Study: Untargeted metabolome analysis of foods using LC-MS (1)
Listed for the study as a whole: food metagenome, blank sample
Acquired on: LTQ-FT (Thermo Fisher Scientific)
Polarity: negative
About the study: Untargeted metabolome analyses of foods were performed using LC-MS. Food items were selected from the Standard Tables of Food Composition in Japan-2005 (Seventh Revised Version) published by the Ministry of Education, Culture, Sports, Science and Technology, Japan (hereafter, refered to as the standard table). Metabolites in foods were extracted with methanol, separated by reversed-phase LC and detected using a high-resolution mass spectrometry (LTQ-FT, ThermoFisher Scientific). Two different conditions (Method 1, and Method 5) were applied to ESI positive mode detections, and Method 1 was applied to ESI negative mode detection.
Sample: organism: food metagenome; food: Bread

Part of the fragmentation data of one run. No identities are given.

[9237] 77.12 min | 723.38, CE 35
397.31: 34; 663.74: 15; 677.21: 1000; 678.20: 12

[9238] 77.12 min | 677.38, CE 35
235.14: 59; 253.13: 15; 279.28: 44; 287.12: 42; 305.14: 59; 323.32: 15; 397.23: 1000; 415.17: 337

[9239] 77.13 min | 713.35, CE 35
235.16: 35; 279.38: 32; 287.04: 24; 305.15: 39; 397.13: 1000; 415.29: 272; 677.28: 383

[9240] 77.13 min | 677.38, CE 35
235.13: 70; 279.28: 54; 287.19: 45; 305.17: 70; 306.14: 14; 397.14: 1000; 398.17: 256; 415.23: 359; 416.24: 62

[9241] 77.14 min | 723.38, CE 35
279.01: 51; 305.31: 24; 398.40: 85; 399.19: 20; 412.46: 30; 415.49: 58; 416.37: 29; 637.63: 28; 674.65: 31; 678.65: 444;
679.34: 1000; 681.19: 25; 683.38: 29; 706.38: 29

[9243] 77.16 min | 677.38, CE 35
235.14: 59; 253.11: 14; 279.35: 43; 287.14: 40; 305.20: 55; 397.14: 1000; 415.17: 340

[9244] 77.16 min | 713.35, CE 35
235.16: 38; 279.36: 33; 287.20: 41; 305.10: 36; 323.12: 13; 397.18: 1000; 415.26: 322; 677.24: 443

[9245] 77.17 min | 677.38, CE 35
235.13: 52; 253.18: 12; 279.26: 36; 287.15: 40; 305.07: 66; 323.13: 12; 397.17: 1000; 398.22: 32; 415.22: 287; 416.21: 14

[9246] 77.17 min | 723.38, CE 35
241.15: 19; 397.19: 15; 398.39: 38; 399.14: 39; 407.15: 11; 416.29: 11; 419.20: 32; 446.01: 16; 637.50: 15; 677.20: 23;
679.24: 1000

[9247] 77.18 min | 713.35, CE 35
235.15: 42; 253.10: 10; 279.28: 52; 287.07: 32; 305.15: 40; 397.18: 1000; 398.27: 103; 415.18: 327; 416.29: 44; 677.21: 434;
678.23: 108

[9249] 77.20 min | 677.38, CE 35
235.12: 68; 253.29: 11; 279.38: 33; 287.08: 46; 305.03: 63; 397.12: 1000; 398.14: 38; 415.25: 325

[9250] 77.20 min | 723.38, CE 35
397.33: 20; 398.17: 11; 399.29: 22; 415.42: 31; 677.18: 50; 679.17: 1000; 704.62: 11; 707.41: 18

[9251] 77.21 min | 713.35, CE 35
235.14: 26; 279.33: 21; 287.19: 34; 305.19: 43; 397.19: 1000; 398.20: 54; 415.17: 307; 416.24: 28; 677.17: 415; 678.25: 62

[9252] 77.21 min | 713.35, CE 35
235.09: 56; 279.28: 33; 281.32: 10; 287.19: 26; 305.15: 49; 397.19: 1000; 398.16: 291; 399.23: 75; 415.19: 330; 416.21: 98;
417.22: 13; 677.38: 248; 678.25: 231; 679.22: 57

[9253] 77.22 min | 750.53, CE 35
255.11: 14; 461.38: 13; 467.55: 18; 488.91: 10; 690.64: 144; 691.48: 1000; 692.12: 14; 715.40: 11

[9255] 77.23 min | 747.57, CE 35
687.71: 1000; 733.83: 25

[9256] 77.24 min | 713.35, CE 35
235.05: 57; 253.09: 29; 279.46: 42; 287.17: 38; 305.10: 87; 397.15: 1000; 398.20: 413; 399.28: 45; 415.18: 416; 416.26: 90;
417.42: 13; 677.08: 282; 678.18: 450; 679.36: 91

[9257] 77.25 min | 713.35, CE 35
235.13: 42; 279.32: 31; 287.15: 24; 305.08: 36; 397.14: 1000; 398.23: 115; 415.19: 281; 416.22: 58; 677.20: 396; 678.31: 108

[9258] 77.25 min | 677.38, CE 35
235.21: 104; 269.40: 114; 279.28: 171; 287.19: 96; 307.18: 49; 397.20: 439; 398.32: 747; 399.27: 1000; 415.05: 399; 416.01: 315;
417.06: 424; 538.87: 52; 591.10: 86; 644.02: 160

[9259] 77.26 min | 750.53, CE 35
690.62: 294; 691.50: 1000

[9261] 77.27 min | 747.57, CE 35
687.61: 1000; 701.47: 19

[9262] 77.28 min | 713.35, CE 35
305.05: 65; 323.17: 35; 343.17: 64; 397.21: 1000; 398.16: 277; 399.39: 56; 415.20: 447; 416.40: 104; 419.62: 38; 453.18: 71;
521.55: 88; 576.98: 108; 677.17: 347; 678.22: 457

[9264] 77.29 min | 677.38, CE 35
219.23: 32; 235.02: 43; 235.95: 65; 253.16: 60; 306.18: 113; 307.16: 59; 323.33: 33; 397.20: 702; 398.28: 1000; 399.20: 865;
415.27: 171; 416.14: 173; 417.33: 292; 599.16: 28

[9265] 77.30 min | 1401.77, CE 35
959.46: 1000

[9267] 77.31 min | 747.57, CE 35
671.67: 11; 687.60: 1000; 701.34: 35

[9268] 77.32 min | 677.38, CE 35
220.16: 50; 221.21: 52; 234.85: 74; 236.21: 146; 236.99: 54; 255.25: 54; 305.21: 81; 306.19: 131; 397.24: 569; 398.15: 799;
399.13: 1000; 415.35: 299; 416.30: 322; 417.22: 342

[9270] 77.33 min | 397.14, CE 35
125.00: 187; 143.00: 140; 161.00: 288; 178.98: 143; 217.04: 134; 221.13: 173; 235.12: 1000; 253.18: 156; 277.03: 243; 287.12: 222;
305.05: 367; 323.05: 263; 361.23: 477; 379.13: 374

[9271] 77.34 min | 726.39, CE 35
279.30: 94; 281.10: 36; 281.86: 33; 397.25: 32; 398.55: 63; 399.30: 68; 426.35: 19; 446.17: 56; 455.95: 61; 464.25: 64;
654.38: 21; 678.33: 71; 679.37: 121; 680.21: 1000

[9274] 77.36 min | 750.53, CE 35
690.36: 1000

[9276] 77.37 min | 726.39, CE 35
279.00: 101; 281.39: 57; 283.26: 22; 285.85: 34; 398.23: 19; 399.22: 59; 400.19: 47; 446.14: 37; 464.31: 66; 520.37: 26;
638.73: 24; 678.53: 143; 679.51: 253; 680.30: 1000

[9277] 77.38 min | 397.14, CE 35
118.93: 112; 124.95: 146; 142.98: 208; 160.91: 249; 217.02: 115; 221.06: 159; 235.13: 1000; 253.21: 234; 277.19: 275; 287.19: 154;
305.07: 214; 323.16: 238; 361.09: 557; 379.21: 333

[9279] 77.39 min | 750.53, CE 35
690.41: 1000

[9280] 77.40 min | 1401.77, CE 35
1197.60: 1000; 1358.44: 201; 1383.85: 246

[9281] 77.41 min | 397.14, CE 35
125.01: 114; 142.93: 166; 160.94: 180; 178.85: 99; 217.06: 137; 221.07: 133; 235.04: 1000; 253.09: 103; 277.12: 162; 287.14: 98;
305.13: 316; 323.25: 165; 361.25: 514; 379.20: 187

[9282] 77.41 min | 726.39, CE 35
279.21: 154; 281.45: 33; 397.20: 25; 398.22: 30; 399.06: 29; 400.23: 43; 419.51: 41; 456.24: 30; 464.28: 121; 502.22: 29;
520.21: 30; 527.96: 27; 678.17: 45; 680.12: 1000

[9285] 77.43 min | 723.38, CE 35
397.20: 80; 415.29: 20; 677.22: 1000

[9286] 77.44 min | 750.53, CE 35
690.41: 1000

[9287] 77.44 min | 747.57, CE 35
495.26: 10; 661.58: 39; 688.01: 225; 688.71: 1000

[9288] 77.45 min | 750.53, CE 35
227.37: 13; 690.57: 320; 691.49: 1000

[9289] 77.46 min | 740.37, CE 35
261.20: 67; 277.41: 22; 279.34: 119; 281.39: 92; 480.13: 37; 502.34: 71; 647.74: 15; 681.38: 31; 687.76: 157; 688.81: 81;
689.89: 354; 690.57: 1000; 697.72: 25; 722.51: 26

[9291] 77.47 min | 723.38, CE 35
397.16: 92; 415.24: 10; 677.20: 1000

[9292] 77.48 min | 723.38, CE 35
397.29: 52; 677.23: 1000; 678.30: 22

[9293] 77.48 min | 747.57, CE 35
498.28: 14; 519.26: 11; 687.87: 213; 688.70: 1000

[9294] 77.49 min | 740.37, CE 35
255.74: 10; 277.23: 52; 279.27: 88; 281.37: 57; 460.35: 42; 470.04: 11; 478.58: 23; 479.37: 12; 687.72: 44; 688.69: 67;
690.52: 1000; 722.47: 36

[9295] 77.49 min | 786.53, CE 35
279.21: 23; 281.42: 34; 283.32: 81; 415.24: 36; 417.25: 33; 419.40: 135; 435.29: 22; 437.20: 39; 456.16: 24; 699.45: 1000

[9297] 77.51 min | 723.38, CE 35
397.22: 82; 415.25: 16; 677.19: 1000

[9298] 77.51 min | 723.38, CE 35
397.25: 44; 677.24: 1000

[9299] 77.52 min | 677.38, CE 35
235.16: 61; 253.15: 17; 279.33: 34; 287.11: 47; 305.12: 67; 397.17: 1000; 415.13: 347

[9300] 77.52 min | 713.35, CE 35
235.05: 33; 279.26: 57; 287.17: 26; 305.05: 60; 397.11: 1000; 415.24: 393; 677.24: 469

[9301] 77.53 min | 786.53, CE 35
279.23: 15; 281.34: 31; 283.24: 56; 415.23: 47; 417.38: 59; 419.35: 112; 437.27: 47; 456.32: 30; 699.51: 1000

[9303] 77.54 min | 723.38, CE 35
397.27: 38; 677.21: 1000

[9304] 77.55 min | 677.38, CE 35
235.14: 55; 279.23: 37; 287.13: 43; 305.14: 54; 397.23: 1000; 415.18: 368

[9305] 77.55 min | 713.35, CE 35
235.11: 53; 253.05: 17; 279.30: 20; 287.20: 28; 305.18: 60; 397.15: 1000; 415.26: 262; 677.15: 366

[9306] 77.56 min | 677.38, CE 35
235.10: 60; 253.21: 16; 279.32: 45; 287.15: 40; 305.08: 53; 323.06: 16; 397.12: 1000; 398.30: 87; 415.16: 376; 416.14: 29

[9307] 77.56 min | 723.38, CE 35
397.22: 28; 399.34: 58; 419.30: 11; 460.32: 10; 620.13: 14; 677.26: 41; 679.17: 1000

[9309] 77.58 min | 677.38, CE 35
235.06: 80; 253.10: 17; 279.37: 40; 287.07: 59; 305.06: 63; 323.11: 11; 397.17: 1000; 415.17: 359

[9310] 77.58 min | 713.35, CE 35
235.12: 36; 279.24: 28; 287.02: 32; 305.06: 41; 397.22: 1000; 415.24: 326; 677.30: 371

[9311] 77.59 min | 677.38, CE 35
235.14: 76; 253.16: 13; 279.29: 34; 287.15: 42; 305.13: 48; 323.23: 12; 397.13: 1000; 398.21: 190; 415.18: 346; 416.24: 42

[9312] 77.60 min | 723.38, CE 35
391.07: 45; 398.78: 49; 415.33: 69; 416.39: 19; 419.47: 20; 455.61: 35; 518.32: 17; 527.39: 18; 652.46: 20; 677.33: 55;
678.30: 303; 679.23: 1000; 679.97: 31; 705.58: 27

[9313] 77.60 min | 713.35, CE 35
235.07: 38; 279.25: 36; 287.19: 42; 305.09: 41; 397.15: 1000; 398.15: 128; 415.21: 360; 416.16: 49; 677.21: 465; 678.22: 102

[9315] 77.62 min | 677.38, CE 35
235.09: 47; 253.05: 16; 279.26: 33; 286.99: 38; 305.14: 42; 397.16: 1000; 398.26: 160; 415.18: 339; 416.27: 49

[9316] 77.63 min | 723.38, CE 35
305.39: 44; 307.35: 20; 312.83: 25; 395.11: 30; 399.26: 66; 455.40: 41; 646.12: 32; 664.53: 65; 674.59: 25; 679.13: 1000;
679.87: 44; 689.61: 28; 703.09: 54; 707.47: 98

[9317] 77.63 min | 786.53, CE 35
279.32: 23; 281.33: 30; 283.35: 76; 415.27: 34; 417.30: 58; 419.28: 118; 437.40: 36; 456.29: 25; 699.43: 1000

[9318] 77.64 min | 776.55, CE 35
281.12: 23; 511.72: 10; 689.63: 11; 716.51: 1000; 730.42: 70; 738.97: 32

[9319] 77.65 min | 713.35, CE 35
235.10: 36; 279.35: 37; 280.26: 15; 287.16: 35; 305.17: 35; 397.16: 1000; 398.19: 133; 415.21: 296; 416.27: 36; 677.21: 470;
678.18: 141

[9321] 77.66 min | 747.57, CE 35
687.55: 1000

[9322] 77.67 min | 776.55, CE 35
688.73: 24; 689.50: 23; 716.41: 1000; 730.21: 19

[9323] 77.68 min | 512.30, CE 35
452.26: 1000

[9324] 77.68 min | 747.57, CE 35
437.43: 19; 453.12: 52; 621.96: 11; 687.80: 28; 688.99: 157; 689.60: 1000; 690.50: 42; 711.58: 14; 713.64: 23; 734.24: 18;
734.91: 15

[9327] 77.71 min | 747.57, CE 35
687.58: 1000; 688.21: 13

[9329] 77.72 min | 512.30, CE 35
227.25: 22; 452.25: 1000

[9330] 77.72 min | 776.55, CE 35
688.44: 30; 716.46: 1000

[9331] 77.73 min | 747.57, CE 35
606.23: 18; 687.59: 43; 688.77: 205; 689.64: 1000; 727.26: 11; 731.66: 22

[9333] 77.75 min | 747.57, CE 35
687.62: 1000

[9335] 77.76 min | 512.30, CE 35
227.28: 21; 452.26: 1000

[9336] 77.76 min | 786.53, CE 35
279.30: 23; 281.26: 34; 283.40: 57; 284.25: 12; 415.28: 37; 417.30: 58; 419.26: 141; 420.34: 34; 435.49: 13; 437.43: 23;
456.27: 12; 699.44: 1000; 700.42: 478

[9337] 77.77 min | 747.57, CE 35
454.13: 12; 496.29: 11; 563.76: 11; 662.59: 21; 687.60: 14; 688.56: 87; 689.62: 1000; 690.49: 15

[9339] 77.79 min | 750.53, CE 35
227.27: 16; 689.87: 543; 690.55: 1000

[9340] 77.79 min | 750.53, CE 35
227.20: 11; 479.52: 12; 690.43: 412; 691.48: 1000; 692.39: 12

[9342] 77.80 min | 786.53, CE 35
279.24: 32; 281.28: 30; 283.34: 73; 284.35: 25; 415.22: 46; 416.47: 25; 417.38: 67; 419.31: 186; 420.37: 60; 435.31: 27;
437.31: 63; 456.15: 24; 699.44: 1000; 700.48: 907

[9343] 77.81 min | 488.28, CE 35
210.10: 21; 277.28: 1000; 450.13: 23; 452.30: 51

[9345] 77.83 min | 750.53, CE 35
255.46: 11; 689.75: 557; 690.51: 1000

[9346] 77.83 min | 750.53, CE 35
227.31: 22; 255.15: 11; 690.47: 346; 691.55: 1000

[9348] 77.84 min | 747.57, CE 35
661.46: 24; 687.76: 109; 688.62: 1000

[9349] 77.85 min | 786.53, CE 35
279.34: 30; 281.32: 35; 283.38: 68; 284.38: 17; 415.27: 38; 416.13: 19; 417.27: 57; 418.39: 18; 419.32: 153; 420.44: 62;
437.42: 36; 438.42: 14; 699.50: 1000; 700.45: 721

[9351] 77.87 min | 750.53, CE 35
255.28: 18; 689.78: 446; 690.51: 1000

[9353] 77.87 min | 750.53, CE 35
690.50: 406; 691.47: 1000

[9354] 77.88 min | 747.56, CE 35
687.59: 201; 688.63: 1000

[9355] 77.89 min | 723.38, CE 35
397.06: 77; 415.26: 19; 634.55: 11; 661.50: 41; 662.62: 252; 663.58: 40; 677.23: 1000; 686.31: 23

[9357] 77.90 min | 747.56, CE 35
661.45: 14; 687.71: 160; 688.62: 1000

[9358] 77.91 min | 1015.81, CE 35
295.35: 19; 313.34: 215; 687.60: 1000; 688.61: 25; 956.79: 43
